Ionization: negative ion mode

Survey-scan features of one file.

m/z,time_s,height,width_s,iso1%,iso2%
135.898,777,6.1e0,5,-,-
190.933,777,7.1e0,7,-,-
199.858,778,2.5e1,10,-,-
101.940,778,1.3e1,5,-,-
162.984,778,9.1e0,4,-,-
163.915,778,5.1e0,7,-,-
172.868,778,1.8e1,7,-,-
882.550,778,5.1e0,5,-,-
112.992,779,1.1e1,5,-,-
118.932,780,1.7e1,7,-,-
183.019,780,1.1e1,5,-,-
118.997,780,1.0e1,3,-,-
175.870,781,6.1e0,4,-,-
144.926,782,3.3e1,7,-,-
486.292,782,3.2e1,15,-,-
173.876,782,1.1e1,7,-,-
162.986,782,1.3e1,8,-,-
118.928,782,1.3e1,4,-,-
144.931,783,3.8e1,5,-,-
198.867,783,6.1e0,3,-,-
761.497,783,6.1e0,4,-,-
311.176,783,3.1e1,5,-,-
134.901,784,1.8e1,6,-,-
518.972,784,1.6e1,6,-,-
465.353,784,1.1e1,5,-,-
127.932,784,6.1e0,5,-,-
683.492,784,6.1e0,6,-,-
134.992,784,1.1e1,6,-,-
174.871,785,2.2e1,5,-,-
114.940,785,2.1e1,10,-,-
270.869,785,1.0e1,4,-,-
109.944,785,6.1e0,5,-,-
145.931,786,1.5e1,3,-,-
172.872,786,1.5e1,3,-,-
429.799,786,6.1e0,6,-,-
146.936,787,1.0e1,4,-,-
184.872,788,1.0e1,4,-,-
123.908,788,7.1e0,4,-,-
103.930,788,6.0e0,5,-,-
114.935,789,2.0e1,7,-,-
311.181,790,3.1e1,3,-,-
183.018,790,1.2e1,8,-,-
178.979,790,1.0e1,6,-,-
705.460,790,7.1e0,3,-,-
137.015,791,2.3e1,5,-,-
309.185,791,1.1e1,5,-,-
198.872,791,5.8e0,6,-,-
295.241,791,5.1e0,4,-,-
486.287,792,3.0e1,4,-,-
263.171,792,1.5e1,6,-,-
118.931,792,1.2e1,7,-,-
187.860,792,1.1e1,5,-,-
103.922,793,6.1e0,6,-,-
300.886,793,5.1e0,3,-,-
137.010,794,2.4e1,6,-,-
145.939,794,9.2e0,4,-,-
174.873,795,2.0e1,10,-,-
172.869,795,1.5e1,5,-,-
173.872,795,1.5e1,3,-,-
128.932,796,1.3e1,21,-,-
309.176,797,1.0e1,6,-,-
162.986,797,1.0e1,9,-,-
112.990,797,9.1e0,4,-,-
297.252,797,7.1e0,5,-,-
263.176,798,9.1e0,4,-,-
113.937,799,8.4e0,3,-,-
325.200,799,1.0e1,5,-,-
126.931,799,6.1e0,5,-,-
137.014,800,2.7e1,3,-,-
134.896,800,2.3e1,6,-,-
118.933,800,1.7e1,5,-,-
200.860,801,2.4e1,4,-,-
168.994,801,6.1e0,4,-,-
174.865,801,1.9e1,3,-,-
102.936,802,1.4e1,5,-,-
174.872,803,2.4e1,8,-,-
641.428,803,1.4e1,5,-,-
172.870,803,1.5e1,5,-,-
190.926,803,8.1e0,7,-,-
178.984,804,7.6e0,4,-,-
206.977,805,1.4e1,5,-,-
697.505,805,1.0e1,6,-,-
114.941,806,2.5e1,10,-,-
136.897,806,8.1e0,7,-,-
101.935,806,1.6e1,6,-,-
113.931,806,1.3e1,6,-,-
146.941,806,1.1e1,5,-,-
593.167,806,8.1e0,4,-,-
183.867,806,7.1e0,4,-,-
144.928,807,4.1e1,25,-,-
311.174,807,1.9e1,10,-,-
187.853,807,8.1e0,6,-,-
486.293,807,3.7e1,10,-,-
685.489,807,1.0e1,7,-,-
134.897,808,2.6e1,3,-,-
705.449,808,1.3e1,4,-,-
118.932,808,1.2e1,2,-,-
216.858,809,1.8e1,7,-,-
137.011,809,2.2e1,9,-,-
173.878,810,9.1e0,5,-,-
113.927,810,8.6e0,4,-,-
199.854,811,3.4e1,16,-,-
137.014,811,2.5e1,4,-,-
274.794,811,1.0e1,4,-,-
102.951,811,2.3e1,4,-,-
172.869,811,1.7e1,6,-,-
144.925,813,2.7e1,3,-,-
311.170,813,1.3e1,3,-,-
321.228,813,9.1e0,3,-,-
206.974,813,1.3e1,5,-,-
125.929,814,3.4e1,5,-,-
113.931,814,1.0e1,3,-,-
173.935,815,1.0e1,9,-,-
102.944,816,2.4e1,5,-,-
706.448,816,6.6e0,3,-,-
787.545,816,4.2e0,5,-,-
311.175,817,2.1e1,5,-,-
169.876,817,7.3e0,5,-,-
125.933,818,3.9e1,30,-,-
174.871,818,2.7e1,6,-,-
137.014,818,2.7e1,4,-,-
183.018,818,7.1e0,6,-,-
102.939,819,2.3e1,4,-,-
216.861,819,1.8e1,3,-,-
197.860,819,7.1e0,4,-,-
837.495,819,1.3e1,6,-,-
112.990,820,1.8e1,11,-,-
136.895,820,1.7e1,5,-,-
300.874,820,5.5e0,5,-,-
189.855,821,1.1e1,9,-,-
173.873,821,1.0e1,7,-,-
101.933,821,1.9e1,5,-,-
477.208,821,1.1e1,2,-,-
102.934,822,1.2e1,4,-,-
114.937,822,2.9e1,12,-,-
102.955,822,1.5e1,3,-,-
128.938,822,8.1e0,3,-,-
102.947,824,2.1e1,4,-,-
200.860,825,1.9e1,5,-,-
103.924,825,7.2e0,4,-,-
144.927,826,4.1e1,19,-,-
123.903,826,7.5e0,4,-,-
134.896,826,2.3e1,19,-,-
368.971,827,6.1e0,3,-,-
273.795,827,8.1e0,6,-,-
128.935,827,7.4e0,2,-,-
698.496,828,7.2e0,5,-,-
200.863,828,2.4e1,8,-,-
145.929,828,9.9e0,8,-,-
637.162,828,9.1e0,8,-,-
189.861,828,8.1e0,5,-,-
485.284,829,5.6e1,5,-,-
102.949,829,2.2e1,3,-,-
216.862,829,1.7e1,6,-,-
126.935,829,1.1e1,3,-,-
199.860,829,2.7e1,4,-,-
171.882,829,6.4e0,4,-,-
206.975,830,1.1e1,4,-,-
137.012,831,2.1e1,4,-,-
117.931,831,5.2e1,65,-,-
486.291,831,1.9e1,6,-,-
162.988,831,7.1e0,4,-,-
137.009,833,1.8e1,7,-,-
145.932,833,1.0e1,5,-,-
174.872,833,2.3e1,6,-,-
114.939,834,2.4e1,4,-,-
486.304,834,1.2e1,10,-,-
117.930,835,4.4e1,4,-,-
457.793,835,6.8e0,5,-,-
485.288,835,5.0e1,15,-,-
112.990,835,1.7e1,9,-,-
206.981,835,6.1e0,4,-,-
102.950,836,1.4e1,5,-,-
452.336,836,7.1e0,4,-,-
353.200,836,7.1e0,4,-,-
101.936,837,2.2e1,8,-,-
145.929,837,9.9e0,4,-,-
118.903,837,5.9e0,4,-,-
709.491,837,1.2e1,6,-,-
685.491,837,1.2e1,5,-,-
173.871,837,1.0e1,4,-,-
162.982,837,5.1e0,3,-,-
216.861,838,1.9e1,6,-,-
154.943,839,9.1e0,4,-,-
200.864,840,3.4e1,4,-,-
114.941,840,2.2e1,6,-,-
325.191,840,1.8e1,8,-,-
172.870,840,1.3e1,8,-,-
102.934,841,1.6e1,4,-,-
142.939,841,1.0e1,5,-,-
199.858,841,4.1e1,12,-,-
353.204,842,1.1e1,3,-,-
128.933,842,1.1e1,3,-,-
114.939,842,2.7e1,37,-,-
283.794,843,1.1e1,5,-,-
174.869,843,2.0e1,6,-,-
113.929,843,1.7e1,12,-,-
223.030,843,1.0e1,4,-,-
102.934,844,1.8e1,4,-,-
176.863,844,1.4e1,4,-,-
